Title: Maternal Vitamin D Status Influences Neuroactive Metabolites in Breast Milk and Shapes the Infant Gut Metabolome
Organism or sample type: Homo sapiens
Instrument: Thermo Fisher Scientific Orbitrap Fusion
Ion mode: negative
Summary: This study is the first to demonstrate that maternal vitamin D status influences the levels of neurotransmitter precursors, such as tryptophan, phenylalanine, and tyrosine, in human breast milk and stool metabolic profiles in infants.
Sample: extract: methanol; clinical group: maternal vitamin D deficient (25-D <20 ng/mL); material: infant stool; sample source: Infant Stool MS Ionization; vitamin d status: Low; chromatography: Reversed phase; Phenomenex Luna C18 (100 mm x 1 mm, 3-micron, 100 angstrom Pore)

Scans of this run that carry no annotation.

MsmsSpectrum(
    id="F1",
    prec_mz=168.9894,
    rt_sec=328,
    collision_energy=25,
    ms2=[
    (86.8808, 5),
    (118.8638, 5),
    (118.9361, 5),
    (124.8544, 4),
    (168.9893, 100)
]
)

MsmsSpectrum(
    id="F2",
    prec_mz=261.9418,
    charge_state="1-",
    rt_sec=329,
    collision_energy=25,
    ms2=[
    (117.9356, 7),
    (172.9541, 17),
    (189.9569, 8),
    (202.0435, 7),
    (202.0788, 100),
    (202.1010, 10),
    (202.1076, 4),
    (216.9441, 14)
]
)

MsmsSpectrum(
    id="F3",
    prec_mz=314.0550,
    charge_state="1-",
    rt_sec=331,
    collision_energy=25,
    ms2=[
    (96.9597, 7),
    (198.9919, 8),
    (202.0500, 8),
    (202.0788, 100),
    (202.1010, 10),
    (314.0554, 8)
]
)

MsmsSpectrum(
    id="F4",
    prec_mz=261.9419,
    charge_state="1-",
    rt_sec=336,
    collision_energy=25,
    ms2=[
    (117.9356, 7),
    (172.9542, 12),
    (189.9568, 6),
    (202.0788, 100),
    (202.1011, 11),
    (202.1075, 4),
    (202.8882, 4),
    (216.9440, 10)
]
)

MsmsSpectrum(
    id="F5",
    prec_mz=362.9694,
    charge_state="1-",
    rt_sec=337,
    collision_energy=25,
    ms2=[
    (168.9894, 8),
    (202.0381, 3),
    (202.0788, 100),
    (202.1012, 9),
    (202.1074, 5),
    (318.9797, 6)
]
)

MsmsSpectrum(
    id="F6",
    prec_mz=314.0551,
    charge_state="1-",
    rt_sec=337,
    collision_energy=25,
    ms2=[
    (96.9597, 6),
    (138.9704, 4),
    (198.9919, 9),
    (202.0788, 100),
    (202.1011, 10),
    (202.1074, 5),
    (314.0556, 10)
]
)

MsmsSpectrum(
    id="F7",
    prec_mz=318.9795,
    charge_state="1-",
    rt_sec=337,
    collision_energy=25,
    ms2=[
    (118.9924, 12),
    (168.9893, 35),
    (202.0311, 3),
    (202.0788, 100),
    (202.1011, 11),
    (202.1075, 5),
    (202.1137, 4),
    (318.9798, 25)
]
)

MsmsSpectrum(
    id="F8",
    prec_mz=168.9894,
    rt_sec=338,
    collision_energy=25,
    ms2=[
    (119.0341, 5),
    (152.9632, 5),
    (161.1953, 5),
    (168.9893, 100)
]
)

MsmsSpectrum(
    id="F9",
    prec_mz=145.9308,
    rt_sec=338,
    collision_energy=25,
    ms2=[
    (63.1580, 85),
    (71.7120, 78),
    (74.9340, 100),
    (78.5615, 77),
    (88.7190, 90),
    (89.0066, 85),
    (90.5613, 79),
    (122.6266, 87),
    (128.0103, 86),
    (129.4264, 80),
    (135.6502, 81)
]
)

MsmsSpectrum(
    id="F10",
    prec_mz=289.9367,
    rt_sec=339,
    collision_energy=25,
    ms2=[
    (87.0084, 9),
    (129.9719, 4),
    (155.9513, 6),
    (189.0406, 3),
    (199.9417, 5),
    (202.0501, 8),
    (202.0788, 100),
    (202.1010, 10),
    (202.1075, 4)
]
)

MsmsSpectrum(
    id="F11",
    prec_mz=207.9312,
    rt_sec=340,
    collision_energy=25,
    ms2=[
    (101.9407, 4),
    (145.9307, 4),
    (202.0442, 6),
    (202.0788, 100),
    (202.1010, 10),
    (202.1075, 5),
    (202.8876, 3)
]
)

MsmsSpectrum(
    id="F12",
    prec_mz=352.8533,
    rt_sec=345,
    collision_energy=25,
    ms2=[
    (146.9386, 3),
    (202.0499, 8),
    (202.0788, 100),
    (202.1011, 10),
    (202.1142, 3)
]
)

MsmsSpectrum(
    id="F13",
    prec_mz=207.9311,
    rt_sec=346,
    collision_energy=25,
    ms2=[
    (101.9408, 3),
    (145.9305, 3),
    (202.0788, 100),
    (202.1011, 10),
    (202.1074, 5),
    (202.8878, 4)
]
)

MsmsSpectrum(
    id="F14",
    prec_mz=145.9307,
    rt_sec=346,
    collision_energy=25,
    ms2=[
    (51.0822, 62),
    (83.0498, 100),
    (101.0607, 87),
    (119.0171, 70),
    (120.1205, 59),
    (133.0396, 56)
]
)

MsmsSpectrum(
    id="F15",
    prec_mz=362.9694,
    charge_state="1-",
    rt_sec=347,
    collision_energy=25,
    ms2=[
    (118.9922, 4),
    (168.9893, 11),
    (202.0500, 7),
    (202.0788, 100),
    (202.1013, 9),
    (202.1074, 4),
    (202.1136, 4),
    (318.9801, 9)
]
)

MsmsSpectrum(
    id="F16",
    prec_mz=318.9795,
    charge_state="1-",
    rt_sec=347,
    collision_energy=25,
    ms2=[
    (118.9924, 11),
    (168.9894, 36),
    (202.0788, 100),
    (202.1011, 10),
    (202.1075, 4),
    (202.1135, 3),
    (318.9796, 22)
]
)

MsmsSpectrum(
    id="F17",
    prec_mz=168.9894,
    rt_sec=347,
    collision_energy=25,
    ms2=[
    (52.1052, 4),
    (60.6137, 5),
    (61.6551, 5),
    (62.1028, 4),
    (71.5311, 4),
    (78.4617, 5),
    (86.6805, 4),
    (97.9894, 5),
    (123.7064, 5),
    (142.9063, 5),
    (163.7245, 5),
    (168.9893, 100)
]
)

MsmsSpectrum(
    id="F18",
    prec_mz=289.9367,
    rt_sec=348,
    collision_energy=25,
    ms2=[
    (87.0084, 9),
    (129.9720, 4),
    (155.9514, 5),
    (189.0405, 3),
    (199.9417, 5),
    (202.0504, 7),
    (202.0788, 100),
    (202.1012, 11),
    (202.1074, 5)
]
)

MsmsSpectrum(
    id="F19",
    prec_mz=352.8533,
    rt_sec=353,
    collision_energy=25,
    ms2=[
    (202.0788, 100),
    (202.1012, 10),
    (202.1073, 5)
]
)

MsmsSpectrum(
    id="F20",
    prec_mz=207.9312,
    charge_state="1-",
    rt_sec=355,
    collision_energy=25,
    ms2=[
    (101.9407, 5),
    (145.9302, 4),
    (202.0788, 100),
    (202.1012, 10),
    (202.1074, 5),
    (202.8868, 5)
]
)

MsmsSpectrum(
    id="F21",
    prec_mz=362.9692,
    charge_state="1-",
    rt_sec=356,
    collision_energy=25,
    ms2=[
    (118.9923, 4),
    (168.9893, 11),
    (202.0788, 100),
    (202.1010, 10),
    (318.9799, 8)
]
)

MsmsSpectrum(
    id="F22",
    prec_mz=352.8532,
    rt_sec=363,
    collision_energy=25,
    ms2=[
    (146.9384, 4),
    (202.0788, 100),
    (202.1012, 10),
    (202.1075, 5),
    (202.8875, 3)
]
)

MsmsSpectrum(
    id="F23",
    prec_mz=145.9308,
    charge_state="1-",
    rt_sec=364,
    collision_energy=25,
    ms2=[
    (54.9200, 60),
    (72.9238, 58),
    (83.0499, 84),
    (100.0002, 51),
    (101.0606, 100)
]
)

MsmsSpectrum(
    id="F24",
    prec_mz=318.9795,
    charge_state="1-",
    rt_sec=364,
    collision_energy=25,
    ms2=[
    (118.9923, 13),
    (168.9893, 33),
    (202.0788, 100),
    (202.1012, 10),
    (202.8884, 3),
    (318.9799, 20)
]
)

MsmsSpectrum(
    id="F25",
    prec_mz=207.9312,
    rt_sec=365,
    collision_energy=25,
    ms2=[
    (101.9407, 7),
    (145.9307, 5),
    (202.0788, 100),
    (202.1011, 10),
    (202.1137, 3),
    (202.8885, 4)
]
)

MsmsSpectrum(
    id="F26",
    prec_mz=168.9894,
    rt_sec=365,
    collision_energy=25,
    ms2=[
    (55.9247, 6),
    (112.0399, 6),
    (164.0766, 6),
    (168.9893, 100)
]
)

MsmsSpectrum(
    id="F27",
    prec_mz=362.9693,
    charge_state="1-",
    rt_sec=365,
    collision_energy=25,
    ms2=[
    (118.9924, 4),
    (168.9893, 11),
    (202.0501, 7),
    (202.0788, 100),
    (202.1011, 9),
    (202.1074, 4),
    (202.1136, 3),
    (318.9801, 11)
]
)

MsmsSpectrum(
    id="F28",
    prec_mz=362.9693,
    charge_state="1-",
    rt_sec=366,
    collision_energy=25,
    ms2=[
    (168.9893, 8),
    (202.0386, 3),
    (202.0788, 100),
    (202.1012, 11),
    (202.1073, 5),
    (318.9802, 6)
]
)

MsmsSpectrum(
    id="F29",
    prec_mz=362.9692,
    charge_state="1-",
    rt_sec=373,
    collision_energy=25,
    ms2=[
    (118.9922, 4),
    (168.9893, 12),
    (202.0500, 9),
    (202.0788, 100),
    (202.1009, 10),
    (202.8879, 4),
    (318.9802, 10)
]
)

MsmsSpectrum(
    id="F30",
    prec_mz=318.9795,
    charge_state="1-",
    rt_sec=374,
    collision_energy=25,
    ms2=[
    (118.9922, 13),
    (168.9893, 32),
    (202.0788, 100),
    (202.1012, 9),
    (202.1146, 3),
    (318.9799, 20)
]
)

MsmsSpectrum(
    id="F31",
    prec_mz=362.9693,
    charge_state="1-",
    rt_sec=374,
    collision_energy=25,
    ms2=[
    (118.9922, 4),
    (168.9893, 8),
    (202.0502, 7),
    (202.0788, 100),
    (202.1010, 10),
    (202.1075, 4),
    (202.1140, 4),
    (318.9801, 7)
]
)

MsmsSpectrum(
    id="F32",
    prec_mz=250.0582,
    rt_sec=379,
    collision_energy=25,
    ms2=[
    (134.0469, 8),
    (202.0500, 8),
    (202.0788, 100),
    (202.1012, 10),
    (202.1074, 4),
    (202.1136, 3),
    (202.8873, 3)
]
)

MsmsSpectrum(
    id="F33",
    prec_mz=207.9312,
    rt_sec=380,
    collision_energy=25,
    ms2=[
    (101.9407, 4),
    (145.9307, 4),
    (202.0443, 5),
    (202.0505, 6),
    (202.0788, 100),
    (202.1008, 9),
    (202.1075, 4),
    (202.8876, 4)
]
)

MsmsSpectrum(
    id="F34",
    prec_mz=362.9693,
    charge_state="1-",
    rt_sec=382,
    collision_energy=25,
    ms2=[
    (168.9893, 10),
    (202.0500, 6),
    (202.0788, 100),
    (202.1012, 9),
    (202.1074, 5),
    (318.9799, 9)
]
)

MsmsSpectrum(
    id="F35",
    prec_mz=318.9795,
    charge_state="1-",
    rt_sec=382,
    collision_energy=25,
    ms2=[
    (118.9923, 13),
    (168.9893, 28),
    (202.0500, 8),
    (202.0788, 100),
    (202.1011, 10),
    (318.9799, 21)
]
)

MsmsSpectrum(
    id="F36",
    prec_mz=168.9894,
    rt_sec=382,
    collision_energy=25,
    ms2=[
    (123.0044, 5),
    (150.9334, 7),
    (150.9406, 8),
    (168.9893, 100)
]
)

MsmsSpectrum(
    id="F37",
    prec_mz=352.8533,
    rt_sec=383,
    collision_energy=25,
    ms2=[
    (146.9386, 5),
    (202.0500, 9),
    (202.0788, 100),
    (202.1012, 10)
]
)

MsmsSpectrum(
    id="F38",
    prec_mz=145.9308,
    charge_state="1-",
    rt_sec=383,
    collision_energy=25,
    ms2=[
    (83.0499, 100),
    (84.0798, 43),
    (91.0564, 45),
    (101.0607, 72)
]
)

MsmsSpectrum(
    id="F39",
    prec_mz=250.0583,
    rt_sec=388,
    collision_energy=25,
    ms2=[
    (134.0469, 12),
    (202.0500, 8),
    (202.0788, 100),
    (202.1011, 10),
    (202.1136, 3)
]
)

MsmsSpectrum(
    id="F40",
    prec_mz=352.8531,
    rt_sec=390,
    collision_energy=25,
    ms2=[
    (146.9385, 4),
    (202.0432, 4),
    (202.0505, 6),
    (202.0788, 100),
    (202.1012, 9),
    (202.1077, 5)
]
)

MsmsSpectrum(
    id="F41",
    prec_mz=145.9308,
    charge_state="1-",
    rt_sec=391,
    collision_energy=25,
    ms2=[
    (83.0498, 84),
    (87.0085, 64),
    (96.9138, 67),
    (101.0605, 88),
    (113.8390, 69),
    (116.0840, 100),
    (129.0914, 68),
    (136.8512, 66),
    (140.8501, 63)
]
)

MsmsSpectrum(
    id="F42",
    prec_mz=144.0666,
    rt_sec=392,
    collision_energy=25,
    ms2=[
    (53.9421, 30),
    (64.0518, 26),
    (144.0666, 100)
]
)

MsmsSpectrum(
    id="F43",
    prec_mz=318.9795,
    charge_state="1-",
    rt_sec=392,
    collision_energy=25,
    ms2=[
    (118.9923, 14),
    (168.9893, 35),
    (202.0788, 100),
    (202.1012, 12),
    (202.1074, 5),
    (202.1138, 4),
    (318.9797, 21)
]
)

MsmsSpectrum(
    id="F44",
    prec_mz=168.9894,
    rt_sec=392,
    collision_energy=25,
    ms2=[
    (53.9838, 4),
    (61.9023, 5),
    (114.9605, 5),
    (150.9393, 9),
    (150.9507, 5),
    (168.9893, 100)
]
)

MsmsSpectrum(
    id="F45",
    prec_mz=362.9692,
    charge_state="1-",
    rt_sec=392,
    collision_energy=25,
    ms2=[
    (118.9923, 4),
    (168.9893, 12),
    (202.0788, 100),
    (202.1012, 9),
    (202.1074, 5),
    (202.8887, 3),
    (318.9801, 10)
]
)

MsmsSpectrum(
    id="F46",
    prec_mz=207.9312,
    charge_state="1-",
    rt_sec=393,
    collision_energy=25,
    ms2=[
    (101.9407, 4),
    (145.9308, 3),
    (202.0383, 4),
    (202.0501, 8),
    (202.0788, 100),
    (202.1010, 10),
    (202.1136, 3),
    (202.8887, 4)
]
)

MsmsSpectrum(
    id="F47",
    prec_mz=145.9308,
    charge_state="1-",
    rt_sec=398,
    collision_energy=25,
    ms2=[
    (51.0489, 50),
    (51.9142, 62),
    (52.0186, 62),
    (83.0498, 100),
    (99.9254, 62)
]
)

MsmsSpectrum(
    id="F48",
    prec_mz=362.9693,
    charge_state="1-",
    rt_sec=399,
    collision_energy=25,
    ms2=[
    (118.9923, 3),
    (168.9894, 8),
    (202.0383, 4),
    (202.0501, 9),
    (202.0788, 100),
    (202.1010, 9),
    (202.1078, 4),
    (202.1135, 4),
    (318.9800, 7)
]
)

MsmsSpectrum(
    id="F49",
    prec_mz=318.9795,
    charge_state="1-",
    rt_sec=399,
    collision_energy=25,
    ms2=[
    (118.9923, 14),
    (168.9893, 34),
    (202.0499, 8),
    (202.0788, 100),
    (202.1012, 11),
    (202.1143, 3),
    (318.9799, 21)
]
)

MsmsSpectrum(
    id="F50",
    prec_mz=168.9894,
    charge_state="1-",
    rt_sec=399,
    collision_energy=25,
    ms2=[
    (78.8922, 4),
    (103.0346, 4),
    (150.9361, 5),
    (150.9420, 4),
    (168.9893, 100)
]
)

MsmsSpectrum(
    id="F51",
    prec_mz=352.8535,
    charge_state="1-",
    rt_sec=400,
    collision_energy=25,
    ms2=[
    (146.9385, 5),
    (202.0445, 4),
    (202.0498, 6),
    (202.0788, 100),
    (202.1012, 10),
    (202.1074, 5)
]
)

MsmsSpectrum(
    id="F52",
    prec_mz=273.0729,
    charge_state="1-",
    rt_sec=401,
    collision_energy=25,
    ms2=[
    (202.0788, 100),
    (202.1011, 9),
    (202.1075, 4),
    (227.0672, 5)
]
)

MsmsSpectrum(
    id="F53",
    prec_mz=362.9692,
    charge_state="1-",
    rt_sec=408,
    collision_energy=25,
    ms2=[
    (118.9924, 3),
    (168.9892, 13),
    (202.0499, 8),
    (202.0788, 100),
    (202.1011, 10),
    (202.1137, 3),
    (318.9802, 8)
]
)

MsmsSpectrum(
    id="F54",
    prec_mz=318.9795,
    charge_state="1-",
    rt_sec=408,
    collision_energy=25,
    ms2=[
    (118.9923, 11),
    (168.9893, 28),
    (202.0500, 10),
    (202.0788, 100),
    (202.1011, 11),
    (202.8870, 3),
    (318.9799, 24)
]
)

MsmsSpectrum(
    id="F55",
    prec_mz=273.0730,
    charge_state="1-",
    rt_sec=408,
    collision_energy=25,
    ms2=[
    (184.0616, 3),
    (202.0499, 9),
    (202.0788, 100),
    (202.1010, 10),
    (202.1143, 4),
    (227.0674, 11)
]
)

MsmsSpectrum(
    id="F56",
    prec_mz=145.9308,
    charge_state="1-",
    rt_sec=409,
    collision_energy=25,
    ms2=[
    (61.9468, 59),
    (62.0094, 60),
    (76.0222, 61),
    (83.0499, 93),
    (101.0607, 100),
    (104.1356, 56),
    (133.0385, 71)
]
)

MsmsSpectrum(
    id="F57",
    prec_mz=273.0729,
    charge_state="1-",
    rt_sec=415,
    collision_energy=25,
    ms2=[
    (184.0614, 4),
    (202.0788, 100),
    (202.1011, 10),
    (227.0676, 14)
]
)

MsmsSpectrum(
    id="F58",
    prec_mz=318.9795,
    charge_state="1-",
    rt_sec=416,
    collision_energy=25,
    ms2=[
    (118.9923, 14),
    (168.9893, 31),
    (202.0788, 100),
    (202.1012, 11),
    (202.1073, 4),
    (202.8873, 3),
    (318.9800, 24)
]
)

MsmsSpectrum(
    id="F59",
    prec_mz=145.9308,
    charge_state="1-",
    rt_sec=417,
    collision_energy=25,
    ms2=[
    (74.8895, 44),
    (83.0499, 84),
    (87.0085, 49),
    (101.0605, 100),
    (127.0399, 48),
    (139.1450, 46)
]
)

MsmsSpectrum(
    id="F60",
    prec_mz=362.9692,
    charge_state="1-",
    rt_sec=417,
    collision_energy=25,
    ms2=[
    (118.9922, 4),
    (168.9893, 11),
    (202.0788, 100),
    (202.1012, 11),
    (202.1074, 4),
    (318.9798, 9)
]
)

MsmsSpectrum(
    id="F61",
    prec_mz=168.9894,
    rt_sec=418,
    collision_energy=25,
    ms2=[
    (54.5453, 4),
    (54.7459, 5),
    (55.8952, 5),
    (56.4781, 4),
    (90.5966, 6),
    (103.7471, 5),
    (109.4514, 5),
    (111.2572, 5),
    (119.4038, 5),
    (121.4615, 5),
    (156.8645, 5),
    (168.9893, 100)
]
)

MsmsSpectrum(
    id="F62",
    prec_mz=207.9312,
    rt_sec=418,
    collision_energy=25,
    ms2=[
    (101.9406, 6),
    (117.9356, 4),
    (145.9309, 4),
    (202.0788, 100),
    (202.1012, 10),
    (202.1074, 5)
]
)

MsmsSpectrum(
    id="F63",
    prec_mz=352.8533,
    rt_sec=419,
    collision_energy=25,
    ms2=[
    (102.9485, 3),
    (146.9385, 5),
    (174.8789, 3),
    (202.0442, 5),
    (202.0788, 100),
    (202.1012, 10),
    (202.1074, 4)
]
)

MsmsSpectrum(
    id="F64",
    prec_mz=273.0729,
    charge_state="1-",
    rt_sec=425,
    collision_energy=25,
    ms2=[
    (184.0617, 3),
    (202.0788, 100),
    (202.1012, 10),
    (202.8873, 4),
    (227.0676, 11)
]
)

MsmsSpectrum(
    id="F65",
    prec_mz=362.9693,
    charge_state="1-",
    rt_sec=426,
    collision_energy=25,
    ms2=[
    (118.9922, 4),
    (168.9893, 11),
    (202.0385, 3),
    (202.0788, 100),
    (202.1011, 11),
    (202.1074, 5),
    (318.9799, 7)
]
)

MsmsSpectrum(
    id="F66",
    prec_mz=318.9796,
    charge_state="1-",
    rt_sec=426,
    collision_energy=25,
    ms2=[
    (118.9922, 11),
    (168.9893, 28),
    (202.0433, 4),
    (202.0788, 100),
    (202.1012, 10),
    (202.1074, 4),
    (318.9800, 24)
]
)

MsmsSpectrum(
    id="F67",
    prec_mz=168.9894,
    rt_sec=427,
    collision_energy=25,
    ms2=[
    (80.9712, 5),
    (149.9876, 5),
    (154.9205, 4),
    (168.9893, 100)
]
)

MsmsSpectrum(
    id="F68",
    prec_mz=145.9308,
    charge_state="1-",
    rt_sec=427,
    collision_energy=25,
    ms2=[
    (55.9127, 37),
    (57.0342, 43),
    (62.0513, 43),
    (83.0498, 100),
    (86.8998, 37),
    (91.9795, 35),
    (100.9330, 37),
    (100.9483, 34),
    (101.0605, 59),
    (129.9381, 40)
]
)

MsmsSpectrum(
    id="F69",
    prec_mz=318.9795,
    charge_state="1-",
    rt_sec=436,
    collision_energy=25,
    ms2=[
    (118.9923, 10),
    (168.9893, 30),
    (201.0715, 3),
    (202.0501, 10),
    (202.0788, 100),
    (202.1011, 10),
    (202.1075, 4),
    (202.1137, 4),
    (318.9800, 23)
]
)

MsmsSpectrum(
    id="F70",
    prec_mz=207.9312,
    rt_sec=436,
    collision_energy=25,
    ms2=[
    (101.9407, 6),
    (145.9306, 6),
    (202.0788, 100),
    (202.1012, 10),
    (202.1137, 4)
]
)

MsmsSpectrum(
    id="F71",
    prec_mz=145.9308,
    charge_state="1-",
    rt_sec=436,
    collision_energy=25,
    ms2=[
    (54.1868, 87),
    (54.3318, 95),
    (69.3849, 97),
    (75.5654, 97),
    (83.9021, 100),
    (87.3110, 86),
    (87.8674, 84),
    (89.1629, 73),
    (91.3357, 89),
    (122.5398, 96)
]
)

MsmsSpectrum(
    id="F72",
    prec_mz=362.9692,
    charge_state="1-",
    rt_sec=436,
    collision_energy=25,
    ms2=[
    (118.9922, 3),
    (168.9893, 9),
    (202.0444, 3),
    (202.0500, 7),
    (202.0788, 100),
    (202.1010, 9),
    (202.8885, 3),
    (318.9801, 10)
]
)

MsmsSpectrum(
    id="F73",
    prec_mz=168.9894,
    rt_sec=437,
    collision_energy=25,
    ms2=[
    (58.1772, 4),
    (61.2300, 4),
    (62.7540, 4),
    (68.6966, 4),
    (69.7454, 4),
    (69.7958, 5),
    (72.8097, 4),
    (78.8163, 4),
    (93.1362, 4),
    (93.1397, 6),
    (104.4945, 4),
    (130.6459, 4),
    (150.9347, 5),
    (150.9408, 7),
    (168.9893, 100)
]
)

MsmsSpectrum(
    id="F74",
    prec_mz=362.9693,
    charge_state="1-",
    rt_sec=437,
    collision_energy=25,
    ms2=[
    (118.9923, 3),
    (168.9894, 7),
    (202.0501, 8),
    (202.0788, 100),
    (202.1010, 10),
    (202.1075, 3),
    (202.1142, 3),
    (318.9800, 7)
]
)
